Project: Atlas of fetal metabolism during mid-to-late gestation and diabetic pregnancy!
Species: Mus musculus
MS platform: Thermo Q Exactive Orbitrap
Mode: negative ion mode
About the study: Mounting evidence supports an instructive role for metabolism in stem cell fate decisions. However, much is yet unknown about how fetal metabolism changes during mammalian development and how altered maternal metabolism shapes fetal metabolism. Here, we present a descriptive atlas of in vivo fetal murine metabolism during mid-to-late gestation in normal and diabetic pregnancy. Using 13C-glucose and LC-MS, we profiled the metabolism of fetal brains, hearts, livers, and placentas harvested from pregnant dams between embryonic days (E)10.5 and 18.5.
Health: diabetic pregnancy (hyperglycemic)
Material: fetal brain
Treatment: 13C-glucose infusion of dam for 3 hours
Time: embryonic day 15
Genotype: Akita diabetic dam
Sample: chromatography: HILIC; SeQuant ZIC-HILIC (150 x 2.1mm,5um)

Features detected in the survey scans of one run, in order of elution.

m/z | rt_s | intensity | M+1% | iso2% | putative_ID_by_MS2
88.9866 | 612 | 1.1e6 | 2 | - |
353.0036 | 612 | 2.4e5 | 8 | - |
535.0828 | 615 | 4.0e5 | 40 | - |
261.0722 | 618 | 7.5e5 | 11 | - |
138.9693 | 622 | 4.3e5 | - | - |
166.9739 | 622 | 2.8e5 | - | - |
96.9587 | 625 | 6.2e6 | - | - |
270.9248 | 625 | 7.6e5 | - | - |
174.9362 | 625 | 6.8e5 | - | - |
216.9084 | 625 | 3.4e5 | - | - |
98.9545 | 625 | 3.2e5 | - | - |
252.9141 | 625 | 3.2e5 | - | - |
194.9356 | 625 | 3.1e5 | - | - |
194.9264 | 629 | 2.5e6 | - | - |
118.9406 | 629 | 2.7e5 | - | - |
173.0079 | 639 | 1.8e6 | - | - |
482.9598 | 639 | 1.5e6 | 13 | 6 |
129.0179 | 639 | 6.1e5 | - | - |
442.0158 | 639 | 5.5e5 | 15 | 4 |
174.0113 | 639 | 5.2e5 | - | - |
175.0147 | 639 | 4.4e5 | - | - |
504.9286 | 639 | 3.0e5 | 25 | 15 |
191.0185 | 642 | 2.8e7 | - | - |
192.0219 | 642 | 7.8e6 | - | - |
193.0251 | 642 | 7.4e6 | - | - |
194.0286 | 642 | 1.8e6 | - | - |
111.0073 | 642 | 8.0e5 | - | - |
195.0322 | 642 | 5.0e5 | 18 | - |
294.9926 | 642 | 3.8e5 | 30 | 27 |
112.0107 | 642 | 2.7e5 | - | - |
338.9878 | 653 | 5.1e5 | 22 | 15 |
304.0779 | 663 | 5.3e5 | 11 | - |
462.0657 | 666 | 3.0e5 | 34 | 21 |
240.8700 | 680 | 2.7e5 | - | - |
579.0255 | 690 | 3.2e5 | 25 | 12 |
129.0180 | 694 | 4.1e5 | - | - |
194.9048 | 715 | 2.9e6 | - | - |
116.9272 | 715 | 2.8e6 | - | - |
195.9047 | 715 | 4.5e5 | 8 | 3 |
117.9273 | 715 | 2.7e5 | 8 | - |
272.8827 | 718 | 4.6e5 | - | - |
166.0531 | 729 | 1.1e6 | - | - |
94.9792 | 732 | 1.9e6 | - | - |
172.9568 | 732 | 1.0e6 | - | - |
319.0626 | 736 | 3.1e5 | - | - |
145.0969 | 739 | 2.3e6 | 5 | - |
191.0186 | 746 | 2.1e6 | - | - |
192.0219 | 746 | 5.8e5 | - | - |
193.0253 | 746 | 4.8e5 | - | - |
111.0072 | 746 | 2.5e5 | 12 | - |
320.0614 | 749 | 5.6e7 | 13 | 3 |
302.0510 | 749 | 1.1e7 | 12 | 3 |
159.5263 | 749 | 4.2e6 | 14 | - |
641.1303 | 749 | 1.7e6 | 26 | 9 |
240.0506 | 749 | 1.1e6 | 12 | - |
663.1129 | 749 | 8.9e5 | 27 | 8 |
216.0503 | 749 | 6.8e5 | 9 | - |
128.5259 | 749 | 3.6e5 | - | - |
146.0444 | 749 | 3.1e5 | - | - |
110.0231 | 749 | 2.8e5 | 8 | - |
418.0384 | 749 | 2.8e5 | 15 | - |
419.9866 | 752 | 6.4e5 | 20 | - |
424.0349 | 752 | 3.1e5 | 16 | - |
320.0770 | 752 | 2.4e5 | - | - |
342.0432 | 755 | 1.4e6 | 12 | - | C11H13NNaO10-
319.9107 | 755 | 2.8e5 | - | - |
364.0252 | 759 | 2.8e5 | 12 | - |
128.9955 | 762 | 4.2e5 | - | - |
272.8826 | 765 | 2.6e5 | - | - |
194.9047 | 769 | 1.5e6 | - | - |
173.1032 | 782 | 3.7e6 | 7 | - |
195.0852 | 782 | 5.4e5 | 6 | - |
94.9792 | 785 | 1.9e6 | - | - |
172.9568 | 788 | 1.6e6 | - | - |
94.9916 | 805 | 2.4e5 | - | - |
187.1189 | 812 | 4.7e5 | 7 | - |
94.9916 | 819 | 2.5e5 | - | - |
238.8910 | 833 | 7.8e5 | - | - |
318.8572 | 853 | 5.5e5 | - | - |
128.9955 | 864 | 3.6e5 | - | - |
128.9955 | 907 | 3.7e5 | - | - |
94.9916 | 928 | 5.0e5 | - | - |
128.9955 | 973 | 3.6e5 | - | - |
328.9242 | 993 | 2.6e5 | 17 | - |
116.9271 | 997 | 4.5e5 | - | - |
250.9470 | 1004 | 2.9e5 | - | - |
172.9691 | 1004 | 2.5e5 | - | - |
94.9916 | 1024 | 6.5e5 | - | - |
122.9662 | 1035 | 2.9e5 | - | - |
182.9629 | 1055 | 1.4e7 | - | - |
94.9792 | 1059 | 1.6e6 | - | - |
100.9842 | 1073 | 2.3e6 | - | - |
100.9842 | 1083 | 7.2e6 | - | - |
347.8848 | 1089 | 8.3e5 | - | - |
440.8592 | 1089 | 5.1e5 | 7 | 5 |
400.8668 | 1092 | 2.0e6 | 6 | 2 |
334.8953 | 1092 | 1.2e6 | 4 | 2 |
367.8810 | 1092 | 7.8e5 | 6 | - |
612.7948 | 1092 | 6.1e5 | 8 | - |
824.7235 | 1092 | 4.2e5 | 11 | - |
506.8305 | 1092 | 4.0e5 | 5 | - |
718.7590 | 1092 | 2.9e5 | 9 | - |
930.6876 | 1092 | 2.6e5 | 13 | - |
294.9029 | 1096 | 1.5e6 | 4 | 2 |
312.9135 | 1096 | 4.6e5 | 5 | - |
128.9955 | 1096 | 3.8e5 | - | - |
100.9842 | 1099 | 1.3e7 | 1 | 1 |
122.9661 | 1099 | 9.1e6 | 1 | 1 |
188.9381 | 1099 | 5.4e6 | 2 | 1 |
166.9561 | 1099 | 3.3e6 | 2 | 1 |
228.9310 | 1099 | 3.2e6 | 2 | 1 |
184.9665 | 1099 | 3.1e6 | 2 | 2 |
140.9767 | 1099 | 2.7e6 | 1 | 1 |
144.9741 | 1099 | 2.4e6 | 2 | 2 |
206.9488 | 1099 | 1.7e6 | 2 | 2 |
162.9588 | 1099 | 1.6e6 | - | - |
272.9211 | 1099 | 3.3e5 | - | - |
171.9591 | 1099 | 3.3e5 | - | - |
80.0103 | 1099 | 3.0e5 | - | - |
408.8539 | 1106 | 2.6e5 | - | - |
355.8719 | 1106 | 2.5e5 | - | - |
244.9050 | 1110 | 8.2e5 | - | - |
310.8768 | 1110 | 5.6e5 | - | - |
416.8408 | 1110 | 5.2e5 | - | - |
350.8691 | 1110 | 3.9e5 | - | - |
204.9122 | 1113 | 2.4e6 | 2 | 7 |
72.9683 | 1113 | 1.7e6 | - | - |
326.8506 | 1113 | 3.9e5 | - | - |
432.8145 | 1113 | 3.4e5 | - | - |
366.8429 | 1113 | 2.9e5 | - | - |
94.9792 | 1116 | 1.8e6 | - | - |
304.8688 | 1116 | 2.4e5 | - | - |
200.9407 | 1120 | 1.1e6 | 3 | 7 |
260.8791 | 1120 | 6.9e5 | 3 | 14 |
156.9507 | 1120 | 6.7e5 | - | - |
342.8244 | 1120 | 3.7e5 | - | - |
116.9581 | 1124 | 2.8e7 | - | - |
154.9141 | 1124 | 5.7e6 | 1 | - |
138.9401 | 1124 | 4.5e6 | 1 | 7 |
182.9302 | 1127 | 2.7e6 | 2 | 8 |
116.9908 | 1127 | 2.9e5 | - | - |
182.9629 | 1130 | 1.7e7 | - | - |
160.9481 | 1130 | 1.2e7 | 2 | 7 |
220.8863 | 1130 | 4.7e6 | 2 | 14 |
139.9741 | 1130 | 2.4e6 | - | - |
260.9050 | 1130 | 1.3e6 | 4 | 13 |
276.8529 | 1130 | 1.2e6 | 2 | 19 |
320.8425 | 1130 | 9.1e5 | 4 | 22 |
358.7985 | 1130 | 6.3e5 | 4 | 31 |
74.9664 | 1130 | 5.5e5 | - | - |
172.9247 | 1130 | 5.5e5 | - | - |
420.7989 | 1130 | 3.6e5 | - | - |
282.8869 | 1130 | 3.5e5 | - | - |
116.9244 | 1130 | 3.2e5 | - | - |
116.9451 | 1130 | 3.0e5 | - | - |
198.9041 | 1134 | 1.0e7 | 2 | 14 |
236.8603 | 1134 | 9.0e6 | 2 | 21 |
72.9683 | 1134 | 7.7e6 | - | - |
118.9562 | 1134 | 2.2e6 | 1 | 1 |
95.9843 | 1134 | 2.1e6 | 2 | 7 |
336.8166 | 1134 | 2.1e6 | 3 | 27 |
216.9148 | 1134 | 1.8e6 | 2 | 15 |
298.8608 | 1134 | 1.5e6 | 4 | 21 |
292.8270 | 1134 | 1.0e6 | 2 | 27 |
156.9122 | 1134 | 8.7e5 | - | - |
254.8710 | 1134 | 6.9e5 | - | - |
436.7725 | 1134 | 6.7e5 | 5 | 39 |
374.7723 | 1134 | 4.9e5 | - | - |
398.8167 | 1134 | 4.2e5 | 5 | 27 |
116.9720 | 1134 | 3.5e5 | - | - |
117.9614 | 1134 | 2.9e5 | - | - |
116.9438 | 1137 | 3.3e5 | - | - |
116.9923 | 1141 | 2.5e5 | - | - |
94.9792 | 1175 | 1.7e6 | - | - |
204.9122 | 1203 | 3.3e5 | 3 | 7 |
94.9916 | 1210 | 7.1e5 | - | - |
128.9955 | 1228 | 3.2e5 | - | - |
94.9916 | 1242 | 7.5e5 | - | - |
94.9916 | 1301 | 7.4e5 | - | - |
172.9691 | 1301 | 2.9e5 | - | - |
128.9955 | 1305 | 3.0e5 | - | - |
250.9470 | 1308 | 2.8e5 | - | - |
94.9792 | 1332 | 1.4e6 | - | - |
94.9792 | 1346 | 1.5e6 | - | - |
122.9662 | 1363 | 2.5e5 | - | - |
94.9792 | 1370 | 2.6e6 | - | - |
283.2636 | 1370 | 7.5e5 | 18 | 2 |
194.9048 | 1370 | 3.3e5 | - | - |
116.9271 | 1370 | 3.1e5 | - | - |
172.9567 | 1373 | 1.3e6 | - | - |
128.9955 | 1373 | 4.0e5 | - | - |
311.1680 | 1373 | 2.8e5 | 19 | 4 |
325.1834 | 1373 | 2.7e5 | 21 | 4 |
170.9956 | 1376 | 2.9e5 | 3 | 4 |
94.9792 | 1386 | 2.6e6 | - | - |
137.9391 | 1407 | 2.9e5 | - | - |
94.9792 | 1411 | 2.6e6 | - | - |
135.9437 | 1411 | 8.0e5 | - | - |
135.9437 | 1440 | 8.7e5 | - | - |
137.9391 | 1444 | 3.3e5 | 4 | - |
75.0074 | 1665 | 3.7e5 | - | - |
